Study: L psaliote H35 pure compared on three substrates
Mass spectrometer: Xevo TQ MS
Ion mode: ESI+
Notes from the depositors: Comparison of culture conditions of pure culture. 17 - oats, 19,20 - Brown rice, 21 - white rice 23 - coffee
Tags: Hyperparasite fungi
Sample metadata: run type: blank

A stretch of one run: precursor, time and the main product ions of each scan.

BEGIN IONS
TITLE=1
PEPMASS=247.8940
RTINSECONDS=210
144.9179 24
153.0077 6
160.9079 10
166.0646 6
166.9679 8
183.0227 9
188.1811 9
188.9057 100
206.9173 93
207.0616 10
208.0218 7
209.0382 10
231.0825 10
232.8089 7
END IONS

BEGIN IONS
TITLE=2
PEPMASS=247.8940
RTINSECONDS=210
92.0614 12
116.9274 22
144.9051 32
144.9164 49
155.0151 8
164.8987 9
178.9154 14
188.9053 100
189.9107 14
206.0068 13
206.9139 36
206.9286 14
209.0098 8
210.9959 9
END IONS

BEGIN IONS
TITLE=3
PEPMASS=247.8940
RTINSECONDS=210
138.9986 9
144.9157 42
146.0709 12
158.9755 10
160.9118 19
160.9802 11
160.9937 11
186.9576 8
187.8974 11
188.9070 100
206.9155 82
208.0040 11
208.0326 15
233.9721 8
END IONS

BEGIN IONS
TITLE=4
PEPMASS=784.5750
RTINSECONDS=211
89.0592 100
89.0696 16
133.0849 31
445.5216 16
465.9666 16
606.8317 26
616.2646 15
622.9136 18
647.3076 20
689.9413 14
702.4368 16
737.6477 16
767.4640 36
768.4587 15
END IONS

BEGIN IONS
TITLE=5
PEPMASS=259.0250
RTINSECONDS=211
127.0342 49
133.0028 63
149.0446 20
153.0457 69
153.0561 36
169.0449 39
171.0658 47
173.0456 19
187.0540 21
197.0390 79
199.0500 36
215.0857 100
241.0525 28
241.0668 75
END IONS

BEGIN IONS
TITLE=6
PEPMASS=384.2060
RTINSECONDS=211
217.8563 100
229.9418 52
247.1042 44
254.8591 43
255.8671 41
274.8683 45
306.1552 70
316.7836 41
325.1977 40
327.1676 60
342.1137 41
347.0147 48
368.0559 50
369.3843 65
END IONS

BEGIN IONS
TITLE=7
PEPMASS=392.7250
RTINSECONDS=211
89.0633 53
102.0636 85
235.8787 47
243.8946 45
258.8350 100
276.8814 81
293.9924 40
306.8994 41
312.9678 46
313.1917 39
332.0618 45
350.8799 40
354.2133 42
362.0308 42
END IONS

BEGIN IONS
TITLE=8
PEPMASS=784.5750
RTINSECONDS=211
465.8319 100
479.1954 58
513.3560 30
518.9670 44
533.4822 34
534.0031 34
567.9566 41
572.8997 58
591.9178 27
597.6995 32
614.2462 58
636.3404 28
676.1113 28
767.4456 29
END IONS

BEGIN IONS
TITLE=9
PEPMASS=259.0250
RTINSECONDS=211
87.0014 11
123.1192 21
133.0056 26
153.0473 73
169.0414 32
171.0266 27
171.0600 46
189.0805 11
197.0418 78
215.0463 10
215.0872 100
216.0903 25
231.0656 23
241.0595 27
END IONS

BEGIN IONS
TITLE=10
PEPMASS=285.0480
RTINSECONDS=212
133.9283 15
144.9147 18
161.9292 15
182.9946 13
184.9052 14
188.9062 100
204.9197 18
206.9157 73
223.9025 11
229.0650 18
243.0818 29
246.0149 15
246.9299 15
247.9209 12
END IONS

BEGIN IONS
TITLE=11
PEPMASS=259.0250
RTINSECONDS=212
115.0327 34
127.0319 33
145.0461 52
153.0503 92
155.0341 24
169.0464 33
171.0232 38
171.0591 69
197.0407 49
199.0246 30
214.0173 27
215.0836 68
219.0178 25
241.0689 100
END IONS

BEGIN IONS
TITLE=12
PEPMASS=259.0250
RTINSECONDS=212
129.0127 48
133.0039 65
153.0532 73
160.9091 39
172.0357 41
173.0909 37
187.0563 44
200.9138 38
201.0223 46
215.0845 66
219.0494 40
219.0618 46
241.0734 100
244.0412 65
END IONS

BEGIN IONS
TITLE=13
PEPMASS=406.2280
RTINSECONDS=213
89.0543 9
103.0383 16
133.0830 11
177.1120 18
206.9214 9
241.0547 17
276.8837 11
288.9209 11
320.1338 11
320.8831 12
327.2122 100
328.2144 10
345.2118 21
368.2354 87
END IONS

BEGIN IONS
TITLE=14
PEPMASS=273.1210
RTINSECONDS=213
78.9971 31
143.0903 25
145.8775 24
152.9048 46
160.9178 28
175.9719 54
188.9035 100
190.0068 26
193.0063 58
193.9082 93
206.9202 54
216.9033 24
234.9063 89
234.9924 28
END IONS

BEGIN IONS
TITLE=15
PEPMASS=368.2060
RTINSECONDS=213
199.1554 33
217.8646 20
267.0024 28
308.8904 12
309.8751 13
309.8999 13
326.1843 14
327.0799 100
328.0875 36
329.0703 15
329.1568 14
330.9786 12
336.3705 13
355.0622 15
END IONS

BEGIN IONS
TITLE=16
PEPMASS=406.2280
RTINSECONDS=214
214.0114 23
273.0482 13
283.1185 17
292.8930 17
308.9035 17
320.8903 21
325.1947 38
327.1945 45
327.2089 76
328.2144 19
332.9596 13
345.2213 36
368.2377 100
369.2309 24
END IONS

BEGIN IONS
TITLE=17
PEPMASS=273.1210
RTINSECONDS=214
128.9435 50
144.9186 21
149.9134 30
172.9275 33
188.9100 100
190.9481 22
193.0094 60
193.9072 23
193.9264 26
193.9363 33
194.9545 26
206.9164 83
226.0675 23
234.9151 100
END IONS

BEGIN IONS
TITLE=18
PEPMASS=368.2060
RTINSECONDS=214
226.8692 20
228.0969 11
260.0575 24
266.9981 14
267.0095 15
285.1533 21
285.1718 19
289.9544 12
326.1964 17
327.0774 100
327.9467 34
328.0836 55
350.2099 20
352.2253 14
END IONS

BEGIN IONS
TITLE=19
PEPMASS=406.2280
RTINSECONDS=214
118.9981 9
259.3140 9
269.1187 11
296.8984 9
297.1602 11
304.8923 22
317.1701 11
322.8917 14
325.1990 26
327.1075 9
327.2096 90
345.2106 11
367.2351 13
368.2341 100
END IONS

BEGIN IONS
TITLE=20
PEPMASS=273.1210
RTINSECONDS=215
130.9922 26
175.9180 27
188.9068 100
192.9792 16
193.0041 26
193.9312 38
194.9460 47
196.9375 38
204.9389 16
206.9176 32
234.9091 89
235.0312 16
255.1701 18
256.1070 30
END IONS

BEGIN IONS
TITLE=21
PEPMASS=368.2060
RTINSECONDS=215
70.0755 10
194.9476 20
203.0324 9
237.0062 18
277.9727 14
280.9782 19
310.9078 10
325.1891 13
326.9547 13
326.9836 10
327.0764 100
328.0815 45
328.9667 12
329.2409 16
END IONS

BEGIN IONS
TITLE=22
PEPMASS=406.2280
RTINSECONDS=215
110.1044 10
222.1422 12
306.8462 12
307.8453 11
314.1188 13
320.8904 9
325.1934 8
327.2120 64
328.2205 9
345.2178 16
348.8802 11
364.8806 10
368.2395 100
374.9716 16
END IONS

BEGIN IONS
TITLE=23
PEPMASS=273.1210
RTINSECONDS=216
144.9164 22
169.9291 29
188.9073 100
189.0479 23
193.0078 63
193.9086 42
206.9193 60
211.0291 43
215.0537 32
231.0103 29
234.0056 40
234.9119 49
235.0322 34
255.1772 45
END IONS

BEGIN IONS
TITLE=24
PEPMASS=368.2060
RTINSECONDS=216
123.0637 12
196.9987 34
268.9062 13
276.0244 12
276.9103 42
278.8836 12
280.9807 21
285.1589 13
293.1581 18
327.0641 24
327.0845 100
327.1889 25
328.0715 17
329.1689 15
END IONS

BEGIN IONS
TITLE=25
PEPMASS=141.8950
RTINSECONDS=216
60.9885 26
102.0139 100
103.9573 16
109.0781 2
120.0166 3
120.0260 3
121.9676 9
128.0507 2
END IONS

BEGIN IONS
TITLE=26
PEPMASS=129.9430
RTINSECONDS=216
103.0516 50
113.9598 100
115.0512 46
128.0607 72
END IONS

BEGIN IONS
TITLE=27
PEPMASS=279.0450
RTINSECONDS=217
201.0458 100
202.0477 14
END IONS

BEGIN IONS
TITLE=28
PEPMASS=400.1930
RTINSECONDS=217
73.0286 31
89.0623 29
133.0874 65
177.1163 50
218.8591 24
246.8647 16
265.8679 26
283.2668 50
322.9575 31
327.2009 100
341.1874 19
344.9783 18
362.9166 17
363.0944 15
END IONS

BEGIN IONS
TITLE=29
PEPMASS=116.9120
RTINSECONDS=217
77.0428 100
END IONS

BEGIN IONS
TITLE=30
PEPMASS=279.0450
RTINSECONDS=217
185.9769 5
189.0376 8
193.9241 11
199.0626 7
201.0472 100
202.0494 12
231.0785 5
241.8885 5
END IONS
